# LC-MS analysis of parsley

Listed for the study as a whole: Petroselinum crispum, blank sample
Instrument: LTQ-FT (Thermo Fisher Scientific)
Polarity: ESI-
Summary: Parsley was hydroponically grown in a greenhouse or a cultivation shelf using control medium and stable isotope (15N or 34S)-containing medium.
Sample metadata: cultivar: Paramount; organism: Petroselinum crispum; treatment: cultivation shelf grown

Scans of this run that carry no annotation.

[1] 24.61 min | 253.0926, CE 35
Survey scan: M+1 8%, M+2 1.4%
m/z        Height (%)
207.069    100.00
179.963    6.59
163.894    7.92
89.075     5.30

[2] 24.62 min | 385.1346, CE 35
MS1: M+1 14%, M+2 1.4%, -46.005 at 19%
m/z        Height (%)
339.130    100.00

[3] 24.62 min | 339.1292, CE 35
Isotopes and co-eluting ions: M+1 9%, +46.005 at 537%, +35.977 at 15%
m/z        Height (%)
293.098    4.97
207.076    100.00
161.023    6.33

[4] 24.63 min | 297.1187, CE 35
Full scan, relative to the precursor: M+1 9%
m/z        Height (%)
251.101    100.00

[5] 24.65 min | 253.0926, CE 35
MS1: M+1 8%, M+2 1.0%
m/z        Height (%)
207.066    100.00

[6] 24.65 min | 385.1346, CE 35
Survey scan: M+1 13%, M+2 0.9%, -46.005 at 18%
m/z        Height (%)
339.165    100.00

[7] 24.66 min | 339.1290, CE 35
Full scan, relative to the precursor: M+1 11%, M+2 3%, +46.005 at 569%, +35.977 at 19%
m/z        Height (%)
207.065    100.00
160.987    7.01

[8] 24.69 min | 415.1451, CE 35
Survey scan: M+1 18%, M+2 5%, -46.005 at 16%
m/z        Height (%)
369.260    100.00
339.069    7.17

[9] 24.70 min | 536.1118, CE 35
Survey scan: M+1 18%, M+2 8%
m/z        Height (%)
519.254    100.00
518.184    54.59
503.244    48.07
502.369    47.73
501.315    8.93
485.250    26.03
484.178    15.60
471.235    95.70
470.199    66.85
462.163    6.72
459.190    7.50
458.196    5.67
453.331    36.38
452.202    30.15
441.308    6.06
436.228    6.02
435.307    8.97
434.264    5.88
427.297    4.87
426.266    7.02
409.205    5.43
408.179    23.10
407.129    26.03
395.248    4.77
384.346    14.40
383.339    9.13
374.177    26.39
373.163    27.00
342.156    20.52
341.194    27.86
324.175    6.58
323.156    10.13
320.168    5.19
255.189    7.15
254.098    15.95
197.084    7.90

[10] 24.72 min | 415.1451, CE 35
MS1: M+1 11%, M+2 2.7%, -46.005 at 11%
m/z        Height (%)
397.098    13.46
371.122    14.28
369.235    100.00
339.128    34.99
331.287    6.14
283.157    13.93
282.154    14.71
250.079    5.12

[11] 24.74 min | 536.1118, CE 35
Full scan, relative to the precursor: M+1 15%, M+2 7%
m/z        Height (%)
519.197    100.00
518.198    47.09
503.284    63.04
502.201    27.91
501.229    9.38
485.164    18.96
484.162    6.93
471.239    83.94
470.226    50.83
462.227    7.99
461.160    5.74
459.294    7.09
453.334    34.64
452.274    20.06
441.240    5.96
436.297    6.37
435.220    8.12
434.165    4.20
427.313    7.95
426.279    6.52
409.265    5.18
408.229    22.13
407.083    20.45
396.289    6.05
384.268    9.41
383.187    11.69
374.169    24.98
373.174    21.14
342.169    21.23
341.145    20.63
324.219    8.11
323.227    8.42
272.212    5.89
255.214    6.54
254.222    13.64
197.062    5.79

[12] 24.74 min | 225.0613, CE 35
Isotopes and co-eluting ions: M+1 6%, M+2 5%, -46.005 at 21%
m/z        Height (%)
207.105    4.47
178.972    100.00
122.962    5.48

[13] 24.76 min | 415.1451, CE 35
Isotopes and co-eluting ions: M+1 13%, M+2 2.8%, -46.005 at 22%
m/z        Height (%)
397.304    9.18
387.066    34.06
371.137    24.12
369.396    100.00
352.992    40.16
339.210    51.07
336.995    14.95
327.169    24.63
324.253    10.97
323.116    24.88
300.206    15.53
299.296    84.38
294.962    35.06
288.106    17.33
283.319    36.16
282.280    22.41
269.268    35.06
241.241    52.93
235.011    30.18

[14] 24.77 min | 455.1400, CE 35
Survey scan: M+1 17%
m/z        Height (%)
409.093    11.76
339.262    100.00

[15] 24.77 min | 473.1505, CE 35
m/z        Height (%)
455.252    58.45
453.940    7.16
439.384    10.74
431.139    19.74
429.337    6.32
427.096    87.84
426.320    4.11
393.082    8.28
388.218    11.71
387.085    13.27
381.401    10.87
364.004    6.15
359.265    6.68
358.095    6.26
357.004    6.26
355.956    7.81
355.347    15.66
341.004    4.89
340.118    21.69
339.233    6.82
265.060    8.58
198.019    5.39
132.997    100.00

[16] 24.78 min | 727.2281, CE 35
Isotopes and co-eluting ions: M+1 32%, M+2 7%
m/z        Height (%)
387.064    100.00

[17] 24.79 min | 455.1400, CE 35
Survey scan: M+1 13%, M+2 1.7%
m/z        Height (%)
409.133    5.05
339.248    100.00

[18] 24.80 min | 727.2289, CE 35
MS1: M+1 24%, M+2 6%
m/z        Height (%)
387.154    100.00

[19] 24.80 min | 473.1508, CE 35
m/z        Height (%)
455.447    11.66
453.026    4.99
437.277    4.36
429.105    15.48
427.306    23.23
409.089    7.85
340.932    9.70
339.276    16.56
247.096    4.32
132.966    100.00

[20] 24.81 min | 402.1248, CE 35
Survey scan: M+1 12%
m/z        Height (%)
384.225    98.93
358.169    40.92
327.206    44.24
315.123    48.00
312.172    87.50
304.876    46.02
286.038    100.00
273.128    59.42
271.930    30.76
240.186    55.81

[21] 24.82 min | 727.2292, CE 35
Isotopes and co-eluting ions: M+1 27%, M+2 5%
m/z        Height (%)
387.066    100.00

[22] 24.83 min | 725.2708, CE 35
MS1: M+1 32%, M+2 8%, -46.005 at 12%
m/z        Height (%)
705.518    100.00
704.507    92.82
620.269    6.78
593.315    13.49
592.430    5.02
547.147    5.91
518.108    8.96
517.160    9.08
394.105    6.20
385.156    17.40
384.095    6.60
383.189    5.87

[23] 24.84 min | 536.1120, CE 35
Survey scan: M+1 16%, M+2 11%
m/z        Height (%)
518.200    81.01
502.285    54.74
500.293    4.80
484.239    24.66
470.201    100.00
461.092    6.77
458.234    6.39
452.258    37.77
440.144    6.19
435.308    8.41
434.309    4.89
426.257    7.49
408.347    4.58
407.066    25.66
401.231    6.22
395.198    4.93
383.147    15.01
373.195    32.15
357.172    4.31
341.199    24.12
323.213    12.22
320.031    5.51
272.170    5.08
254.087    15.50
197.034    4.10

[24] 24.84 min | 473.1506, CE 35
m/z        Height (%)
455.280    59.38
454.295    52.64
453.201    100.00
427.288    85.64
401.124    6.09
393.182    7.03
380.926    12.55
369.223    10.08
351.410    6.77
343.229    5.55
341.354    10.10
340.377    4.26
339.340    20.79
317.176    14.69
310.089    4.27
302.102    11.64
291.195    14.10
269.018    5.51
254.036    19.51
229.115    27.03
132.987    80.32

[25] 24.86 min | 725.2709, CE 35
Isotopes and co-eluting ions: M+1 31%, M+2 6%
m/z        Height (%)
705.412    100.00
704.482    42.60
593.422    10.51
563.951    4.71
445.455    8.81
385.250    7.65
383.130    20.67

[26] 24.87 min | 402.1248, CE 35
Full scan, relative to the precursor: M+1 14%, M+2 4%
m/z        Height (%)
385.149    23.55
384.219    100.00
358.218    53.76
356.251    26.59
323.262    25.10
302.057    25.05
300.965    15.62
272.172    34.33
242.109    9.86
221.943    51.32

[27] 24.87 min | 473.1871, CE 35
m/z        Height (%)
455.538    11.01
454.796    51.86
453.092    21.46
437.312    18.93
435.108    6.79
427.371    71.58
409.276    6.80
401.459    5.02
389.399    6.37
388.234    9.70
387.004    33.42
341.202    6.51
339.997    69.43
339.177    21.24
321.366    6.55
307.223    18.02
296.969    6.79
292.154    4.26
274.968    4.00
221.194    5.03
209.038    10.59
133.049    100.00

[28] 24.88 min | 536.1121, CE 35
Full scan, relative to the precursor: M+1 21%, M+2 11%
m/z        Height (%)
518.158    87.65
502.256    56.10
500.166    8.20
484.161    30.76
474.149    4.11
470.221    100.00
461.205    6.65
458.271    8.18
452.196    43.43
440.180    5.11
435.296    11.27
426.303    10.66
408.355    5.60
407.204    26.07
406.342    4.11
395.239    5.48
383.187    12.77
373.225    31.81
357.156    4.43
344.021    4.39
341.261    32.10
323.256    13.05
320.053    6.17
272.188    5.34
254.109    15.16
197.110    9.09

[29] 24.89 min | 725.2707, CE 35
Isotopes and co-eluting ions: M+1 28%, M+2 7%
m/z        Height (%)
705.359    57.03
704.397    100.00
387.292    9.96
384.369    4.36

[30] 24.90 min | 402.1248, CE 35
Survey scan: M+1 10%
m/z        Height (%)
384.093    100.00
383.302    65.04
358.237    25.88
338.102    9.48
330.014    9.99
310.371    12.35
306.026    7.57
266.281    21.48
